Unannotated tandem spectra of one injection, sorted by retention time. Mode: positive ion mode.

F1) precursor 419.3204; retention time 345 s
#mz, intensity
209.117, 9999
401.297, 2678
400.315, 1747
191.121, 1526
192.082, 1318
208.215, 1257
373.295, 1023
372.314, 771
163.144, 606
162.167, 304

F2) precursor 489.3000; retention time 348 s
#mz, intensity
433.211, 9999
432.289, 3886
377.153, 1072
376.207, 717
431.254, 489

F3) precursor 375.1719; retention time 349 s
#mz, intensity
319.110, 9999
375.173, 6181
263.047, 4689

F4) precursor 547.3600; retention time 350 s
#mz, intensity
538.234, 9999
538.873, 3322
529.411, 1628
487.249, 1555
530.372, 1489
475.074, 823
488.380, 534
475.844, 303

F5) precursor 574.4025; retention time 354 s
#mz, intensity
556.368, 9999
557.369, 6352
520.699, 2817
488.285, 2353
478.291, 2132
511.938, 1610
497.258, 1460
481.663, 1313
517.616, 935
487.270, 889
524.604, 873
516.133, 861
273.944, 789
518.353, 767

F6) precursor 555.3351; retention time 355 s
#mz, intensity
537.440, 9999
487.284, 7463
499.161, 7261
497.193, 6039
546.900, 5646
538.366, 3852
511.351, 3241
173.224, 3097
509.490, 2961
529.176, 2861
473.241, 2780
425.278, 2521
522.288, 2446
471.090, 2400

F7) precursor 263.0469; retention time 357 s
#mz, intensity
245.166, 9999
217.213, 2233
227.220, 955
165.121, 742
189.173, 635
81.069, 512
139.002, 441
207.084, 434
231.168, 410
177.187, 384

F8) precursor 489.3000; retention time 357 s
#mz, intensity
377.179, 9999
376.176, 6308
133.086, 1922
433.239, 1598
278.221, 1471
321.116, 1466
320.113, 1351
165.091, 1300
360.212, 1291
375.168, 1229
134.090, 677
277.214, 637
234.194, 587
209.118, 542

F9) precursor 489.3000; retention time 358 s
#mz, intensity
433.225, 9999
432.298, 4013
472.335, 3222
471.323, 2795
377.191, 1034
376.192, 702
431.423, 629

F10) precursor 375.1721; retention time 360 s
#mz, intensity
319.110, 9999
375.173, 6264
263.047, 4707

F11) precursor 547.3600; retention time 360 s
#mz, intensity
529.313, 9999
530.359, 9758
538.130, 8694
487.230, 6407
488.175, 2855
538.903, 1900
475.291, 1484
481.104, 1025
379.319, 746
489.110, 744
526.337, 670
471.268, 521
479.185, 503
462.280, 481

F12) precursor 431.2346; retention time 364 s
#mz, intensity
375.173, 9999
319.110, 7646
263.047, 1783

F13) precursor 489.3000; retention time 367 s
#mz, intensity
433.243, 9999
432.301, 3889
472.381, 1643
377.186, 1091
471.334, 1019
376.157, 759
431.237, 456

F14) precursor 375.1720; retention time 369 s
#mz, intensity
319.110, 9999
375.173, 5864
263.047, 4570

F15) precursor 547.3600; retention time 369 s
#mz, intensity
487.357, 9999
530.450, 6381
529.331, 4835
479.308, 1840
481.189, 1831
488.369, 1690
475.324, 1082
486.376, 922
541.219, 735
491.145, 703
489.150, 641
438.284, 542
515.026, 521
538.634, 505

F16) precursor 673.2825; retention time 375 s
#mz, intensity
561.158, 9999
617.221, 7031
505.096, 2229
387.150, 2123
331.087, 1656
673.284, 1391
198.993, 596

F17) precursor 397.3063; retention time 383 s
#mz, intensity
379.251, 9999
337.142, 8080
271.159, 5899
380.377, 2938
339.118, 2515
353.402, 1888
355.321, 1811
361.436, 1750
267.164, 1430
321.180, 1428
338.126, 1362
325.244, 967
388.739, 961
241.139, 932

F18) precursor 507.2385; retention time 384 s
#mz, intensity
498.787, 9999
400.070, 6332
414.714, 3571
507.244, 3381
400.774, 1346
489.268, 1250
447.151, 1039
449.229, 1022
451.144, 958
490.345, 929
391.730, 760
371.114, 446
471.301, 403
369.383, 350

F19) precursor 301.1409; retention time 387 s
#mz, intensity
283.221, 9999
273.231, 2190
255.265, 2061
240.254, 1570
241.191, 1532
245.136, 1324
259.235, 1317
231.197, 1087
243.272, 931
215.189, 919
265.213, 784
213.201, 771
217.078, 730
257.204, 653

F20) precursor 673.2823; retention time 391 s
#mz, intensity
561.158, 9999
617.221, 6918
505.096, 2267
387.149, 1959
331.087, 1576
673.284, 1318
198.993, 581

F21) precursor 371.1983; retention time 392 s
#mz, intensity
215.065, 9999
158.987, 4760
165.017, 922
211.039, 796
315.114, 682
83.050, 625
101.014, 500

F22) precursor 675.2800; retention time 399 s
#mz, intensity
563.157, 9999
619.220, 7182
507.094, 2093
389.147, 1866
675.283, 1515
333.084, 1471
562.161, 1308
618.225, 770
200.990, 563
561.158, 325

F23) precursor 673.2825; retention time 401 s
#mz, intensity
561.158, 9999
617.221, 6972
505.096, 2311
387.150, 2048
331.087, 1638
673.284, 1390
198.993, 621

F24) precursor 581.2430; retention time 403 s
#mz, intensity
525.181, 9999
581.242, 6249
393.087, 2946
469.118, 2175
337.024, 1599
133.086, 1208
239.047, 527
177.113, 408

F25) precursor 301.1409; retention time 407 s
#mz, intensity
283.174, 9999
273.259, 3074
227.208, 2652
259.215, 2322
255.219, 1929
240.273, 1885
241.223, 1879
245.155, 1632
209.186, 1519
231.233, 1230
213.169, 914
243.195, 837
283.849, 794
175.200, 589

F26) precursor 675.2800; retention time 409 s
#mz, intensity
563.156, 9999
619.220, 6694
507.093, 2145
389.147, 1728
333.084, 1466
562.161, 1440
675.282, 1367
618.224, 879
200.989, 544
506.099, 324
561.158, 324

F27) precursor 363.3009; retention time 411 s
#mz, intensity
307.061, 9999
345.263, 7763
195.059, 6025
303.222, 4079
346.342, 2800
177.096, 1241
257.192, 1211
305.152, 1198
321.223, 1087
308.067, 1047
247.173, 954
89.077, 914
280.897, 720
327.309, 706

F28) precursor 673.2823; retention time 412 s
#mz, intensity
561.158, 9999
617.221, 6987
505.096, 2181
387.150, 1997
331.087, 1612
673.284, 1444
198.993, 568

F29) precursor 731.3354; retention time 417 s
#mz, intensity
617.221, 9999
673.283, 6410
561.158, 5663
675.140, 1398
515.517, 731
394.451, 662
587.987, 657
529.612, 598
559.611, 583
472.786, 555
614.166, 550
289.060, 543

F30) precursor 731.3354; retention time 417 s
#mz, intensity
673.233, 9999
713.554, 1052
675.142, 574
714.458, 560

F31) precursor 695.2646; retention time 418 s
#mz, intensity
639.240, 9999
640.229, 2192
489.104, 1516

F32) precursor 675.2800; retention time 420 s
#mz, intensity
563.156, 9999
619.219, 7089
507.093, 2112
389.147, 1850
333.084, 1560
675.282, 1424
562.161, 1380
618.225, 799
200.989, 545
561.158, 337
388.152, 321
506.099, 321

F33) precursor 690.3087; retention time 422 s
#mz, intensity
673.466, 9999
672.535, 8051
631.322, 6895
613.258, 3814
630.129, 2193
632.244, 1976
605.064, 1962
505.379, 1808
647.448, 1743
599.409, 1685
506.286, 1612
582.870, 1505
671.492, 1222
655.260, 1211

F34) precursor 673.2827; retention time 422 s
#mz, intensity
561.158, 9999
617.221, 6962
505.096, 2189
387.150, 2058
331.087, 1627
673.285, 1418
198.993, 583

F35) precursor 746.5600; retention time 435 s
#mz, intensity
547.341, 9999
687.462, 3825
729.556, 2372
688.438, 720
728.630, 324

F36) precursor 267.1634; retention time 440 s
#mz, intensity
249.228, 9999
211.154, 7115
197.126, 5550
225.203, 4890
183.035, 4465
176.135, 3532
169.176, 2790
123.117, 2460
177.072, 2372
193.218, 1531
239.099, 1396
130.088, 1292
179.185, 1185
129.068, 1179

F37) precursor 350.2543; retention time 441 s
#mz, intensity
171.043, 9999
218.086, 9613
143.041, 635
144.104, 585
115.038, 428
332.220, 312

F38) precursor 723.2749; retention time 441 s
#mz, intensity
367.064, 9999
437.142, 6318
311.001, 3005
245.094, 1554
667.213, 1056
381.079, 990
611.151, 653
189.032, 598
423.127, 571
723.278, 552
248.985, 411

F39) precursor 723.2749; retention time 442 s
#mz, intensity
667.222, 9999
367.047, 2275
437.122, 1900
423.074, 856
705.426, 458
611.152, 440

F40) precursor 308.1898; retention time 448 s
#mz, intensity
267.119, 9999
176.077, 2407
218.064, 1940
171.070, 1902
290.208, 1754
129.048, 1293
285.043, 1171
102.006, 309

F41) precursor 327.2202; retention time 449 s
#mz, intensity
267.164, 9999
285.174, 3408
268.167, 2302
98.975, 1966
286.178, 824
266.180, 748
284.191, 438

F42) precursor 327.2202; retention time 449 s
#mz, intensity
267.177, 9999
268.170, 1129
285.132, 961

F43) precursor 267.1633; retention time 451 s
#mz, intensity
249.176, 9999
225.103, 5372
211.048, 4204
197.212, 2974
183.078, 2596
176.213, 1866
169.111, 1728
248.109, 1499
209.046, 1431
224.247, 1214
155.018, 1010
157.062, 986
235.294, 863
151.151, 803

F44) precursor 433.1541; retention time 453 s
#mz, intensity
377.060, 9999
335.153, 3689
321.019, 3464
279.086, 3130
215.120, 1372
244.991, 1296
223.055, 1066
271.212, 734
326.704, 611
415.296, 318
159.041, 301

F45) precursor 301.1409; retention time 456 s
#mz, intensity
283.196, 9999
255.280, 3960
245.213, 2684
227.240, 2651
273.167, 2472
259.200, 2215
90.052, 1980
241.300, 1821
269.264, 1527
243.231, 1327
231.208, 1284
217.179, 1076
229.117, 1053
268.261, 935

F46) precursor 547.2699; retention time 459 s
#mz, intensity
529.320, 9999
530.322, 8402
491.188, 2005
528.307, 1847
487.143, 1687
503.527, 1566
462.086, 1148
489.136, 1086
470.382, 895
465.102, 711
511.144, 659
488.187, 640
404.374, 534
490.011, 457

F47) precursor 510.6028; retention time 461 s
#mz, intensity
192.096, 9999
210.129, 7426
163.117, 5073
191.090, 3984
193.102, 3569
164.123, 3169
162.111, 938
133.084, 578
134.091, 442
209.123, 319

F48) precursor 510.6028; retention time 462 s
#mz, intensity
210.107, 9999
492.569, 5995
192.093, 3640
191.077, 1739
193.060, 1457
163.106, 1219
493.353, 899
211.079, 701
209.243, 627
162.206, 375
490.786, 363
164.196, 356

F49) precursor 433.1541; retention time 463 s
#mz, intensity
377.074, 9999
335.242, 5039
321.003, 3679
424.507, 3120
415.315, 2968
279.045, 2854
389.211, 2416
326.747, 2113
416.212, 1575
245.031, 1232
141.184, 1161
223.054, 1134
215.186, 1036
271.265, 791

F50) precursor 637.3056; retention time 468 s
#mz, intensity
581.273, 9999
582.014, 9770
526.553, 3669
528.508, 331

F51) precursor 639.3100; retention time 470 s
#mz, intensity
583.250, 9999
527.188, 3081
582.247, 2524
526.185, 1571
639.313, 1566
394.090, 842
395.093, 687
393.087, 495
338.028, 320
337.024, 302

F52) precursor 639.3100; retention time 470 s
#mz, intensity
583.233, 9999
582.358, 7138
581.519, 1102

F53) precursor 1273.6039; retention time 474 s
#mz, intensity
581.244, 9999
637.307, 2763
525.185, 2341
393.087, 880
469.104, 543
337.025, 494

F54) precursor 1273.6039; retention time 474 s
#mz, intensity
637.280, 9999
581.207, 3750
525.159, 1273

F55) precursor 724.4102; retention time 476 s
#mz, intensity
638.391, 9999
637.564, 8365
675.545, 5853
706.514, 4424
674.492, 4062
707.531, 3788
622.370, 3689
705.431, 3409
690.501, 2926
696.713, 2731
692.553, 2616
666.130, 1775
647.477, 1523
694.763, 1472

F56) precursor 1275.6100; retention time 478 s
#mz, intensity
638.354, 9999
637.324, 6811
639.351, 6772
582.230, 4196
581.244, 2976
583.219, 1955
526.173, 1359
525.244, 1067
527.279, 471
470.146, 322

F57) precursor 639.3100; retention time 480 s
#mz, intensity
583.250, 9999
527.187, 2978
582.247, 2307
639.312, 1604
526.184, 1559
394.090, 830
395.092, 693
393.086, 484
338.028, 368

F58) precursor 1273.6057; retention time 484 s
#mz, intensity
581.244, 9999
525.179, 2949
637.309, 2624
393.086, 929
337.027, 467
469.120, 338
1046.307, 327
290.983, 305

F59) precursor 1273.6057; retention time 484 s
#mz, intensity
637.316, 9999
581.232, 3698
525.194, 1282

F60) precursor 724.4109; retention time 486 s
#mz, intensity
706.410, 9999
707.568, 8119
638.278, 4069
690.437, 3700
664.375, 3363
692.433, 2929
667.158, 2625
694.657, 2478
689.466, 2251
639.330, 2167
659.305, 2155
675.499, 1980
678.198, 1922
688.414, 1772

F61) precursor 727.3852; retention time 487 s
#mz, intensity
669.333, 9999
613.270, 7455
369.183, 3137
557.210, 1485
727.390, 534
313.118, 394
201.998, 319

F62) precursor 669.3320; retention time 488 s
#mz, intensity
369.183, 9999
613.271, 9774
557.208, 5497
669.333, 4602
313.121, 3032
181.027, 1750
283.110, 1193
245.094, 734
501.145, 403
383.199, 352
339.173, 320

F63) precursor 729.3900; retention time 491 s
#mz, intensity
614.273, 9999
670.337, 9540
671.339, 8105
615.277, 6279
370.187, 4233
369.183, 3762
558.211, 2627
613.271, 2259
669.333, 1671
313.123, 1590
314.121, 1141
559.210, 928
371.188, 853
482.255, 565

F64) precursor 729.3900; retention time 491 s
#mz, intensity
670.334, 9999
671.316, 2126
669.411, 1783

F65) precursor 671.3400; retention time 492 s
#mz, intensity
614.274, 9999
370.187, 9857
615.277, 9291
369.184, 6977
558.211, 5888
671.341, 5483
559.214, 4306
371.190, 3982
314.125, 2634
313.121, 2593
181.027, 2573
557.209, 1438
283.110, 1037
613.269, 959

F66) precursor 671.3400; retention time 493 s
#mz, intensity
614.442, 9999
615.238, 3764
613.732, 2400
558.221, 587
370.199, 536
369.224, 433

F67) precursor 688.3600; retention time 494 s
#mz, intensity
671.351, 9999
629.297, 809
670.494, 783

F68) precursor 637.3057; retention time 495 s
#mz, intensity
581.244, 9999
525.182, 3713
393.087, 1765
637.308, 1459
337.025, 682
469.119, 441

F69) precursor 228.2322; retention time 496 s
#mz, intensity
102.081, 9999
116.090, 4139
170.059, 3653
113.987, 2524
210.247, 2372
211.212, 1937
209.228, 917
175.168, 819
168.193, 651
86.086, 554
141.951, 549
191.153, 461
125.153, 320

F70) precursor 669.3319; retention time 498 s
#mz, intensity
369.183, 9999
613.270, 9418
557.208, 5312
669.333, 4565
313.120, 2873
181.026, 1595
283.110, 1020
245.094, 732
501.145, 380
383.199, 330
339.173, 302

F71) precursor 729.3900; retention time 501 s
#mz, intensity
670.315, 9999
671.285, 8085
669.257, 1488
711.504, 301

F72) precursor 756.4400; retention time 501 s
#mz, intensity
739.306, 9999
669.321, 8056
713.477, 1852
697.421, 701
696.402, 651
747.317, 634
698.445, 517
721.370, 464
737.768, 447
671.272, 437
740.059, 423
655.383, 422
748.388, 355

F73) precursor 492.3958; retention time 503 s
#mz, intensity
447.327, 9999
434.322, 9482
475.323, 8305
473.193, 7045
474.153, 4303
476.088, 3420
433.279, 3166
432.339, 2771
483.573, 2247
464.672, 2125
429.131, 2058
407.124, 1999
449.054, 1985
431.443, 1714

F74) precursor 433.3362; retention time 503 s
#mz, intensity
205.106, 9999
206.112, 9169
163.117, 6269
223.138, 6161
373.316, 2171
162.111, 1859
191.112, 786
133.108, 627
204.099, 592
372.310, 558
192.096, 419
164.101, 410
134.091, 373
190.106, 371

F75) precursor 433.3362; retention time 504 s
#mz, intensity
223.085, 9999
401.280, 6220
400.261, 1949
415.362, 1734
373.296, 1456
205.090, 1443
206.073, 1146
414.366, 973
372.338, 482

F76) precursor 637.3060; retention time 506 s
#mz, intensity
581.244, 9999
525.182, 3801
637.307, 1662
393.087, 1648
337.024, 705
469.119, 475

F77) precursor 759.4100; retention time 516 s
#mz, intensity
401.209, 9999
701.360, 5146
283.264, 4533
284.268, 1522
245.094, 947
241.063, 600
371.199, 595
133.086, 478
184.074, 428
301.158, 337

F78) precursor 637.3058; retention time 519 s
#mz, intensity
581.244, 9999
525.182, 3764
637.306, 1598
393.087, 1578
337.024, 698
469.119, 435

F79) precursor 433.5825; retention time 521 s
#mz, intensity
133.083, 9999
133.108, 6259
114.066, 464

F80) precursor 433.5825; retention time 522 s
#mz, intensity
133.063, 9999
414.660, 563
386.687, 412

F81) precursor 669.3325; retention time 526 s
#mz, intensity
369.183, 9999
613.271, 9301
557.208, 5693
669.333, 4206
313.121, 3164
181.026, 1766
283.110, 1189
245.094, 778
501.145, 441
383.199, 380
189.032, 318

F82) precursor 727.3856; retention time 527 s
#mz, intensity
669.354, 9999
667.309, 2700
709.467, 2312
671.397, 2224
642.344, 1677
668.568, 1604
691.414, 1514
710.519, 1021
640.385, 908
695.409, 833
427.242, 722
638.713, 661
718.627, 661
637.492, 513

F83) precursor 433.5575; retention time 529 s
#mz, intensity
133.083, 9999
114.066, 407

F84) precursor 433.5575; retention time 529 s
#mz, intensity
133.026, 9999
415.479, 665
114.066, 528

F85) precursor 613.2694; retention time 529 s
#mz, intensity
313.121, 9999
557.208, 8398
613.271, 3772
369.183, 2863
283.110, 1321
245.094, 875
501.145, 839
181.027, 732
227.048, 528
189.032, 489
327.137, 303
297.126, 300

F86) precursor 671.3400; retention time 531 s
#mz, intensity
615.277, 9999
370.187, 9301
614.273, 9276
369.183, 6572
671.340, 5815
558.211, 5288
559.213, 4526
371.189, 4377
313.120, 2634
181.026, 2485
314.124, 2474
557.208, 1339
283.110, 1106
613.268, 961

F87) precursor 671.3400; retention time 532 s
#mz, intensity
614.371, 9999
615.213, 7050
613.573, 1629
558.215, 672
370.210, 597
369.220, 460
559.191, 453

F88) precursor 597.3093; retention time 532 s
#mz, intensity
579.516, 9999
578.548, 7575
537.210, 6077
561.463, 5633
539.139, 4575
219.234, 2854
580.561, 2832
559.218, 1862
387.193, 1803
554.470, 1788
536.395, 1753
323.120, 1745
455.205, 1431
486.338, 1406

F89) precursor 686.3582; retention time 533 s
#mz, intensity
669.541, 9999
627.480, 6838
668.745, 5276
628.424, 2633
651.376, 1798
623.564, 1315
630.326, 1280
387.150, 1216
571.283, 1164
625.802, 1115
431.214, 1087
626.617, 1077
667.870, 903
650.656, 835

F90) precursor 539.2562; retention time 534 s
#mz, intensity
159.081, 9999
107.049, 3589
175.016, 2519
231.079, 1249
131.086, 1157
133.065, 396
131.050, 386
145.065, 378
117.070, 310

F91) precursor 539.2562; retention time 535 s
#mz, intensity
483.147, 9999
159.061, 4843
231.055, 3391
253.089, 1761
174.974, 1621
131.035, 503

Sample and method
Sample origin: Homo sapiens
Instrument: LTQ Velos ETD
Clinical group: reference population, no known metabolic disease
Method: LC-MS/MS lipidomics, positive mode
Material: cerebrospinal fluid
Data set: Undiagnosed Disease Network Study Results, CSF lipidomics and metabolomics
